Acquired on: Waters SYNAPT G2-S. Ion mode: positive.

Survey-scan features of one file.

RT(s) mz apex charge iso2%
23 448.8291 1.6e3 - -
24 321.1576 4.1e6 1 2
24 299.1756 3.7e6 1 2
24 177.1025 2.8e6 1 1
24 361.0971 1.8e5 1 44
24 149.0714 1.6e5 1 -
24 105.0451 6.1e4 1 4
24 335.1366 4.9e4 1 -
24 383.1277 4.8e4 1 -
24 250.0839 3.7e4 1 -
24 105.0703 2.7e4 1 -
24 315.1931 2.6e4 1 -
24 228.1020 2.3e4 1 -
24 697.2670 1.7e4 1 26
24 110.0604 1.6e4 - -
24 124.0397 1.1e4 - -
24 499.2200 9.5e3 - -
24 651.2621 7.6e3 1 39
24 191.0818 7.6e3 - -
24 457.2104 6.5e3 - -
24 195.1132 6.1e3 - -
24 681.2945 5.7e3 1 -
24 377.1632 5.7e3 - -
24 138.0553 5.2e3 - -
24 123.0557 5.0e3 - -
24 658.2567 4.9e3 - -
24 285.1602 4.9e3 - -
24 321.5767 4.0e3 - -
24 321.8071 3.9e3 - -
24 207.1128 3.7e3 - -
24 321.4777 3.4e3 - -
24 360.0893 3.2e3 - -
24 421.0818 2.9e3 - -
24 331.1877 2.8e3 - -
24 135.0557 2.6e3 - -
24 321.7465 2.6e3 - -
24 467.0848 2.6e3 - -
24 254.0602 2.3e3 - -
24 177.4329 2.3e3 - -
24 177.4552 2.3e3 - -
